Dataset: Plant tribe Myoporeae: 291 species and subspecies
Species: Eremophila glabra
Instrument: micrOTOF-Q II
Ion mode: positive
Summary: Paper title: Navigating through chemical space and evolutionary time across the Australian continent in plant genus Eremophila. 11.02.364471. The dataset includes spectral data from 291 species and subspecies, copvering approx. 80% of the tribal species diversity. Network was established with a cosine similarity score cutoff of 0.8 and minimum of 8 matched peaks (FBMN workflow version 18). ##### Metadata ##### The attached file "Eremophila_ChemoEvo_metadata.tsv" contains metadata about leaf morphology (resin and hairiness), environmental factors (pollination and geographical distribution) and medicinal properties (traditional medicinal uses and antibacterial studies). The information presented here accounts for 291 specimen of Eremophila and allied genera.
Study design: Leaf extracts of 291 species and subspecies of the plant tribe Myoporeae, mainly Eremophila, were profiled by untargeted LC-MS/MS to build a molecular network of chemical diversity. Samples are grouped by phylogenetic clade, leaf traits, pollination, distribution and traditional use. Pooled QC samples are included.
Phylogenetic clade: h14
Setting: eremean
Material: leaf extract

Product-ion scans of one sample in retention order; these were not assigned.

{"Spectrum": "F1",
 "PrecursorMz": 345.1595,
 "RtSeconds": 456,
 "masses": [69.0687,147.0817,159.0812,171.0782,173.0563,173.0986,175.0715,175.1106,187.0714,187.1102,189.0923,191.0694,201.1277,202.1312,203.0681,211.1095,215.1065,215.1429,217.0826,227.1033,229.1223,243.1339,255.1019,257.1900,283.1749,285.1844,329.1718,330.1703],
 "heights": [12,7,8,6,5,7,10,5,7,16,5,15,45,5,8,8,13,12,7,5,20,10,5,35,5,25,100,12]}

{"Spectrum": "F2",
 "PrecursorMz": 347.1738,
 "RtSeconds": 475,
 "masses": [69.0701,159.0803,173.0935,175.0763,187.0761,187.1158,191.1019,199.0798,201.0878,201.1255,203.0700,209.0930,215.1425,217.0869,227.1051,229.1244,241.1207,241.1591,257.1918,259.1269,285.1789,311.1635,312.1602,329.1732,330.1763],
 "heights": [5,8,4,7,7,6,6,5,13,13,4,4,6,11,5,9,5,6,9,4,10,7,5,100,26]}

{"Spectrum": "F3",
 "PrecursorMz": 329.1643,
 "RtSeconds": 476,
 "masses": [69.0694,111.1150,145.0635,147.0782,159.0792,171.0824,173.0977,174.0711,175.0740,177.0927,185.0946,187.0368,187.0713,187.1072,199.1150,201.0923,201.1183,203.0748,211.1097,212.1197,213.1212,225.1285,227.1048,229.1205,241.1236,259.1335,285.1788,311.1666],
 "heights": [21,16,15,48,70,19,29,30,100,12,15,13,28,21,22,28,29,23,15,14,15,15,26,18,21,12,13,16]}

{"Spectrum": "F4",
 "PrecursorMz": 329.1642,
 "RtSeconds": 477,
 "masses": [69.0692,147.0805,159.0806,161.0614,161.0896,173.0948,174.0656,175.0756,185.0952,187.0764,187.1069,189.0538,189.0884,197.1012,201.0947,201.1225,203.0710,211.1122,213.1078,215.1055,215.1376,217.0875,227.1031,241.1222,242.1249,259.1312,285.1808,311.1598],
 "heights": [26,53,65,13,12,18,56,100,14,33,23,12,12,11,28,41,19,17,13,14,14,16,15,16,12,12,15,24]}

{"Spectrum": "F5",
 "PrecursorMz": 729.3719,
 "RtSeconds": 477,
 "masses": [329.1752,330.1796,347.1851,348.1863],
 "heights": [55,11,100,21]}

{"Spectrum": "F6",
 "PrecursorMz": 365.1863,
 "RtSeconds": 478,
 "masses": [69.0686,95.0861,159.0800,175.0780,187.0757,191.0663,196.1049,201.0952,201.1308,211.1086,212.1306,227.1124,229.1277,241.1242,242.1475,245.1138,257.1889,284.1689,285.1777,286.1974,311.1599,312.1673,329.1745,330.1729,330.2468,347.1873,348.1844,348.2361],
 "heights": [6,6,14,8,6,6,8,11,13,6,6,6,7,6,6,5,16,6,21,6,7,6,100,17,9,24,5,9]}

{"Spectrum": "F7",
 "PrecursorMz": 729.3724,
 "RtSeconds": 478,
 "masses": [329.1741,330.1766,347.1848,348.1881],
 "heights": [73,14,100,21]}

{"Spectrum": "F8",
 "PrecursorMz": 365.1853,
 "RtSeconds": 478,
 "masses": [97.1096,160.0895,175.0708,187.0786,201.0861,201.1266,203.0730,204.0718,213.0906,215.1069,219.0635,241.1179,243.1372,245.1064,257.1136,257.1870,270.1840,285.1888,301.2208,311.1594,329.1728,330.1782,347.1838,347.2408,348.1870],
 "heights": [5,4,7,6,11,6,7,5,4,6,4,5,5,4,5,11,5,8,5,15,100,22,18,11,5]}

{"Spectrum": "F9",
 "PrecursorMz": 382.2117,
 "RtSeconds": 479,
 "masses": [229.1205,241.1168,257.1917,285.1849,286.1944,329.1735,330.1751,347.1844,348.1841],
 "heights": [7,4,6,11,4,100,16,45,9]}

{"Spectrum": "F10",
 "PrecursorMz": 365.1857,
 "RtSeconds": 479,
 "masses": [159.0759,175.0756,187.1011,201.0886,201.1276,217.0761,229.1204,243.1387,257.1860,259.1245,285.1818,311.1674,329.1720,330.1760,330.2328,347.1867,348.2155],
 "heights": [8,6,5,7,6,5,7,7,6,4,15,9,100,25,10,27,7]}

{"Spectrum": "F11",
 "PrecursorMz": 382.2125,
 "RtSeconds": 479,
 "masses": [175.0746,201.0889,201.1272,217.0809,229.1241,257.1882,283.1606,285.1809,286.1830,329.1740,330.1763,347.1825,348.1879],
 "heights": [5,4,5,4,11,7,4,10,4,100,23,52,10]}

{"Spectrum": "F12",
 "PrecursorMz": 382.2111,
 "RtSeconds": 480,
 "masses": [175.0733,187.0791,201.0978,201.1221,257.1985,285.1850,329.1743,330.1796,331.1912,347.1836,348.1847],
 "heights": [8,4,4,4,5,8,100,19,4,31,10]}

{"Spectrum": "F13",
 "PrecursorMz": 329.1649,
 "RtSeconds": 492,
 "masses": [67.0540,69.0696,95.0883,109.1015,147.0830,159.0801,171.0800,173.0940,174.0686,175.0748,176.0810,185.0943,187.0732,187.1129,189.0884,199.0765,200.0779,201.0897,201.1302,203.0711,211.1101,213.1208,217.0872,227.1090,241.1198,245.0758,255.0977,311.1641],
 "heights": [16,18,16,15,44,48,37,14,34,100,21,26,36,20,28,70,15,44,38,27,17,17,48,20,24,16,17,29]}

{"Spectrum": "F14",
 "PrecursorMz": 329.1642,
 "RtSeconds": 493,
 "masses": [69.0701,147.0799,159.0811,163.0787,171.0783,173.0946,174.0659,175.0766,183.0739,185.0930,187.0736,187.1090,189.0543,189.0872,191.0734,197.1009,199.0728,201.0896,201.1223,203.0742,213.0908,215.1106,215.1444,217.0831,227.1089,241.1201,255.0999,311.1627],
 "heights": [32,60,56,16,36,50,51,100,15,16,21,32,26,22,16,21,67,33,34,15,18,15,16,68,25,19,16,27]}

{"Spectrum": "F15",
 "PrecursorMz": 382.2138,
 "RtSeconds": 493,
 "masses": [201.1308,203.0662,215.1048,229.1187,241.1287,257.1825,285.1767,329.1745,330.1765,347.1838,348.1864],
 "heights": [6,5,6,4,4,8,11,100,25,41,13]}

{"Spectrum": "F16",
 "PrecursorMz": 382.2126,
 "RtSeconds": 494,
 "masses": [229.1270,257.1942,285.1819,311.1742,329.1732,330.1727,347.1855,348.1862],
 "heights": [5,6,10,7,100,20,35,7]}

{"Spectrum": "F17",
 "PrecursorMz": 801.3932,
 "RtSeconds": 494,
 "masses": [191.1062,269.1826,287.1979,297.1998,315.1952,315.2950,316.1940,329.1820,330.1899,333.2088,334.2095,347.1831,347.2921,348.1981,419.2050,420.2170,657.1419],
 "heights": [5,11,11,7,100,6,17,7,4,26,5,44,5,5,21,6,5]}

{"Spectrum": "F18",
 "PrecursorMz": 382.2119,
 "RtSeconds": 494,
 "masses": [175.0747,187.0768,201.1279,203.0663,229.1230,257.1996,285.1874,311.1597,329.1732,330.1794,347.1846,348.1932],
 "heights": [6,5,5,4,5,8,11,5,100,19,38,9]}

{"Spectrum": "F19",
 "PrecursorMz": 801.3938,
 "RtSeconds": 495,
 "masses": [287.1952,287.2343,297.1919,298.2000,315.1934,316.2019,329.1674,333.2032,334.2011,347.1805,348.1867,419.1998,420.2056,438.2570],
 "heights": [10,5,7,4,100,19,20,25,4,35,14,25,4,4]}

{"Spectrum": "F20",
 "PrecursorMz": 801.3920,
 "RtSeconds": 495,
 "masses": [117.1212,269.1964,287.1981,297.1787,315.1952,316.1989,329.1670,333.2077,333.3065,334.2206,347.1828,347.3220,348.1897,419.2016,421.2349,452.6906,657.1713,657.2589,685.6227],
 "heights": [5,15,10,5,100,26,12,15,6,6,40,5,11,15,5,7,5,5,6]}

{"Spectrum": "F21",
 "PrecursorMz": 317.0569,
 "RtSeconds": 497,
 "masses": [81.0691,108.0884,155.1022,161.0923,162.0997,168.0037,187.1426,189.1205,274.0556,302.0389,303.0462],
 "heights": [5,4,6,5,4,6,4,5,5,100,17]}

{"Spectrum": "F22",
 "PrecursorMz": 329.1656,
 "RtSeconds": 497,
 "masses": [69.0695,95.0856,145.0650,147.0805,159.0803,160.0849,171.0808,173.0945,174.0676,175.0730,183.0811,187.0742,187.1096,189.0938,199.0762,201.0893,201.1272,203.0734,213.1218,215.1021,217.0999,219.0599,227.1050,229.1280,241.1247,269.1102,311.1692,313.1430],
 "heights": [23,13,14,36,50,25,17,15,43,100,14,28,12,12,25,35,33,21,13,14,24,11,16,11,13,19,24,13]}

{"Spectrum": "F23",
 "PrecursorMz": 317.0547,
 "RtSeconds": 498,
 "masses": [302.0426,303.0456],
 "heights": [100,18]}

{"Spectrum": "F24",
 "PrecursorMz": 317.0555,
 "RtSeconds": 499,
 "masses": [302.0413,303.0455],
 "heights": [100,14]}

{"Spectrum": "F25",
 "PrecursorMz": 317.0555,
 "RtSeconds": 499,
 "masses": [302.0419,303.0445],
 "heights": [100,15]}

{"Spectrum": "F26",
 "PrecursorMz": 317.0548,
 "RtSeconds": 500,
 "masses": [302.0413,303.0448],
 "heights": [100,14]}

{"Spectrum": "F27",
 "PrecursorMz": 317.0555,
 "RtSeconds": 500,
 "masses": [302.0422,303.0443],
 "heights": [100,17]}

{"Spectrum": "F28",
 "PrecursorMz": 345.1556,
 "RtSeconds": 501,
 "masses": [69.0677,139.1200,147.0816,159.0811,171.0777,175.0788,187.0723,187.1151,191.0721,199.1109,201.0895,201.1262,203.0717,209.0974,211.1071,215.1121,217.0879,225.1185,227.1227,229.1567,241.1246,257.1877,259.1417,265.1454,285.1457,311.1593,327.1628,329.1740],
 "heights": [9,6,8,8,6,15,11,9,15,6,13,12,9,6,8,6,9,6,9,8,7,6,6,6,7,8,9,100]}

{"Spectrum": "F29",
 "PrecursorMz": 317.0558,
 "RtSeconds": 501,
 "masses": [302.0420,303.0449],
 "heights": [100,15]}

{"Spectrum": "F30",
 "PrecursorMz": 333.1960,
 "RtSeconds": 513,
 "masses": [69.0703,85.0666,127.1138,137.0567,143.0872,151.1812,159.0793,161.1008,166.0764,171.0820,172.0847,173.1009,175.0719,185.0919,187.0747,189.0914,190.1207,191.0990,195.0848,201.1247,213.0881,214.0925,215.1130,217.1244,227.1014,229.1220,230.1228,241.1202],
 "heights": [12,6,11,12,6,6,11,9,6,28,6,7,18,19,19,8,6,11,6,19,23,8,7,7,13,100,16,8]}

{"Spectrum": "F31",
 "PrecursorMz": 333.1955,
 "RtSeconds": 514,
 "masses": [69.0701,71.0487,93.0684,131.0801,137.0582,147.0878,159.0795,161.0995,171.0822,173.0579,173.0930,175.0724,185.0918,187.0759,189.0918,191.1027,195.0872,199.0747,201.0847,201.1295,211.1060,213.0880,214.0974,217.1181,223.1497,227.1029,229.1226,230.1235],
 "heights": [6,9,5,5,8,6,8,8,25,7,7,13,15,23,11,9,7,7,5,11,11,36,10,16,6,8,100,19]}

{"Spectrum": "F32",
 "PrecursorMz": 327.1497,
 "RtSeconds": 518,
 "masses": [69.0694,109.0950,171.0783,173.0905,183.0761,189.0568,191.0307,197.0943,199.1033,203.0698,215.0736,225.0899,226.0984,227.0652,227.1161,239.1038,241.0838,241.1193,243.1041,253.0862,254.0906,255.0971,267.0988,271.1025,285.1424,299.1762,309.1513,311.1635],
 "heights": [24,10,16,11,28,20,15,10,16,24,20,100,14,12,10,16,15,13,41,67,20,18,10,11,15,11,38,20]}

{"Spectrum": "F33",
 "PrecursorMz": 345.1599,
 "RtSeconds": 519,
 "masses": [69.0699,107.0847,109.1029,159.0838,171.0826,173.0620,175.0812,189.0503,191.0700,197.1030,199.1110,203.0702,215.0685,225.0918,227.1044,229.0854,239.0986,241.1561,243.0996,247.1030,253.0855,257.1167,259.0953,271.0959,272.1028,285.1168,289.1102,309.1526],
 "heights": [25,17,29,17,31,16,15,17,38,14,24,14,30,40,16,16,16,15,44,14,45,17,19,100,16,20,15,24]}

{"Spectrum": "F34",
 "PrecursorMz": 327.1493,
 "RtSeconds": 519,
 "masses": [69.0678,95.0853,171.0747,183.0827,189.0510,191.0327,191.0658,197.0962,199.1093,215.0706,217.0825,225.0913,226.0937,227.0842,231.1061,243.1000,245.1068,253.0832,254.0947,255.1004,267.0970,267.1321,271.0952,273.1130,281.1568,299.1620,309.1463,311.1615],
 "heights": [20,16,15,24,25,27,34,28,22,18,22,94,24,21,21,63,16,100,19,19,20,19,17,14,16,14,44,27]}

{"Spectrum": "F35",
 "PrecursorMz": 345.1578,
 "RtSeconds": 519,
 "masses": [69.0699,81.0697,95.0865,109.1023,159.0852,171.0796,173.0952,191.0310,191.0694,199.1124,201.0606,203.0695,215.0681,217.0861,225.0913,227.1010,229.0869,243.0994,253.0870,259.0931,267.1338,271.0960,272.1014,285.1105,289.1136,299.1675,309.1477,327.1538],
 "heights": [18,12,10,21,13,19,14,11,23,21,9,13,20,15,26,13,21,36,42,13,12,100,20,11,11,9,19,19]}

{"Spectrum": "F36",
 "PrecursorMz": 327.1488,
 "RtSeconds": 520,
 "masses": [69.0676,107.0847,137.0982,159.0799,173.0924,175.0723,183.0837,189.0549,191.0382,191.0655,197.0941,199.1119,203.0677,213.0983,215.0719,217.0842,225.0889,226.0934,227.0704,227.1022,229.0844,231.1008,243.0992,245.1260,253.0851,255.1078,309.1465,311.1653],
 "heights": [14,11,12,18,15,11,11,14,29,27,13,20,19,11,12,32,100,13,15,23,16,14,40,12,64,16,25,11]}

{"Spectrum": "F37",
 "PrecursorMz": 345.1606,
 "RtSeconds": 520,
 "masses": [69.0695,109.0646,109.1013,171.0788,175.0736,191.0378,191.0658,199.0724,199.1103,203.0670,215.0683,217.0810,219.0691,225.0896,229.0868,243.1014,253.0849,257.1217,259.0975,261.1130,267.1282,271.0964,272.1000,285.1161,289.1104,299.1721,309.1478,327.1598],
 "heights": [16,13,18,14,11,8,18,9,11,10,19,11,9,20,8,35,38,8,12,11,9,100,17,9,16,9,15,15]}

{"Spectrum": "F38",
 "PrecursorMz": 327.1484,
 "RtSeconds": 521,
 "masses": [69.0707,107.0850,121.1013,159.0806,173.0964,183.0832,189.0568,191.0348,191.0716,197.0944,203.0671,211.0703,215.0667,215.1077,217.0874,225.0905,227.0708,227.1115,231.0973,243.1001,245.1156,253.0827,255.1018,267.1041,267.1404,271.0985,309.1500,311.1629],
 "heights": [26,17,17,25,23,32,19,34,53,15,28,14,29,16,23,100,19,15,32,25,41,73,19,20,15,22,29,34]}

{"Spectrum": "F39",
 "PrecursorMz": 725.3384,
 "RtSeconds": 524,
 "masses": [119.0874,191.0311,219.0629,271.0888,277.1054,282.1322,285.1500,289.1047,299.1689,309.1491,327.1576,328.1667,329.1521,329.1943,345.1660,346.2008,347.2169,364.0721],
 "heights": [5,8,5,8,5,6,11,9,5,11,100,12,5,4,33,13,5,5]}

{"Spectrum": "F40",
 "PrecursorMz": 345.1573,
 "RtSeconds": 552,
 "masses": [81.0675,107.0866,173.0921,175.0775,187.0729,199.1180,201.0542,201.0921,201.1320,203.0752,213.0895,217.0884,223.1078,225.0939,227.1058,229.1079,239.1064,241.1145,247.0989,247.1392,255.1731,257.1148,259.1292,267.0996,271.0950,283.1674,327.1602,328.1616],
 "heights": [17,18,13,17,13,11,20,12,15,12,16,23,13,20,32,11,18,16,38,15,12,16,51,22,29,12,100,19]}

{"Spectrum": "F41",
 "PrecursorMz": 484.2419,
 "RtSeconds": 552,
 "masses": [125.0971,161.0977,189.0852,225.1241,242.2025,257.1814,267.1712,271.1678,285.1824,286.2003,289.1780,295.1783,313.1783,314.1828,331.1843],
 "heights": [5,10,8,5,4,10,17,8,32,7,13,8,100,25,25]}

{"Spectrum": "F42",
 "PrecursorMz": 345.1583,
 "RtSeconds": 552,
 "masses": [81.0682,109.0998,159.0818,175.0748,185.0569,187.0833,195.1149,197.0913,201.0547,203.0743,209.0937,213.0892,225.0866,227.1045,229.0846,241.1239,243.1007,247.1068,251.1316,255.1717,259.1368,267.1006,271.0959,283.1752,284.1543,327.1572,328.1656,329.1750],
 "heights": [9,8,8,9,11,8,8,9,8,17,8,8,9,17,8,15,13,11,8,9,22,9,12,16,8,100,25,10]}

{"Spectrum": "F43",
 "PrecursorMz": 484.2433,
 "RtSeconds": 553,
 "masses": [161.0953,189.0879,257.1860,267.1740,271.1670,285.1876,286.1946,289.1800,295.1732,313.1788,314.1794,331.1880],
 "heights": [16,5,5,24,11,21,5,10,8,100,20,20]}

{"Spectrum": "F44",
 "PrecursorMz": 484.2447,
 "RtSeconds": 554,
 "masses": [161.0965,189.0916,257.1879,267.1749,268.1769,271.1637,285.1856,286.1901,289.1789,295.1678,313.1778,314.1791,315.1836,331.1905,332.1931],
 "heights": [18,11,5,25,5,9,30,4,17,14,100,33,6,26,6]}

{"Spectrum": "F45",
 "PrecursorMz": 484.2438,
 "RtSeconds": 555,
 "masses": [161.0963,189.0949,190.0891,225.1292,257.1958,267.1726,268.1793,271.1658,283.1689,285.1840,286.1805,289.1771,295.1751,296.1719,313.1775,314.1863,331.1953,332.1931],
 "heights": [23,6,5,5,7,20,4,8,5,26,7,11,13,4,100,19,15,4]}

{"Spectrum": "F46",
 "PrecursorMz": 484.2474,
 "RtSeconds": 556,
 "masses": [127.1103,161.0956,162.0978,173.0936,189.0907,219.1778,241.1491,257.1862,267.1730,268.1688,285.1851,286.1786,289.1728,295.1647,313.1774,314.1809,331.1896,332.1892,333.1821,436.7118],
 "heights": [5,14,5,4,11,6,4,4,15,6,15,4,8,14,100,18,27,5,6,7]}

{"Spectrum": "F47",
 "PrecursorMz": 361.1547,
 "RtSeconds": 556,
 "masses": [147.0779,157.0681,171.0795,191.0698,192.0726,195.1142,199.0762,199.1135,201.0508,213.1270,215.0687,219.0630,227.1036,229.0844,231.0980,239.1113,243.1030,245.0774,247.0970,248.1042,255.1076,257.1201,267.1051,271.1063,285.1177,307.1253,311.1867,327.1567],
 "heights": [35,7,9,100,12,9,8,9,15,9,8,9,11,17,8,21,17,7,7,10,7,23,7,8,11,7,10,16]}

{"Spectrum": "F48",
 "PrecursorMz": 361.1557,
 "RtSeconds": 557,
 "masses": [147.0787,148.0836,173.0606,191.0682,192.0712,197.0966,199.0807,213.0826,213.1296,225.0916,229.0836,231.1107,239.1162,241.1192,243.0673,243.1027,247.0976,248.1123,255.1003,257.1187,267.0993,270.0845,283.1304,284.0970,285.1146,327.1614,331.1581,345.1635],
 "heights": [35,7,8,100,18,7,13,7,10,9,15,7,8,8,7,7,10,7,8,12,10,7,8,10,11,22,10,7]}

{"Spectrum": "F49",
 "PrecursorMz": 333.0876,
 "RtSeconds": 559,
 "masses": [125.0980,137.0590,143.1053,145.0298,163.0393,168.0063,171.0812,177.0553,182.0230,183.0272,184.0361,189.0927,197.0450,198.0544,199.1102,200.0380,225.1252,227.1595,229.1188,231.1075,269.2355,297.1954],
 "heights": [5,4,4,13,17,13,4,19,9,44,5,5,100,15,5,5,11,4,24,4,5,4]}

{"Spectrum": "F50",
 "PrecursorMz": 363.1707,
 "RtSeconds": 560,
 "masses": [81.0679,107.0809,147.0835,159.0803,191.0711,192.0742,201.0907,205.0832,225.0880,227.0916,229.0860,229.1293,231.1022,239.1018,242.0869,243.0966,247.0957,248.0979,255.0968,257.1111,260.1048,269.1123,270.1199,271.1307,287.1255,331.1541,332.1559,345.1654],
 "heights": [19,20,18,20,70,26,15,34,14,15,30,14,20,19,17,15,100,29,27,17,18,19,14,16,14,32,14,15]}

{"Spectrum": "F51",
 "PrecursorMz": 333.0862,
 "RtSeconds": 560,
 "masses": [135.1655,145.0282,163.0417,164.0432,168.0040,171.0835,177.0547,178.0640,182.0178,183.0287,184.0278,187.0772,197.0435,198.0503,203.1090,207.1147,209.0961,221.0941,225.1313,239.1276,245.1192,253.1588,269.1920,298.1793,299.1842,315.0873,316.0679],
 "heights": [5,10,19,4,13,8,25,6,13,59,9,5,100,9,4,5,4,5,14,5,6,5,8,4,4,6,6]}
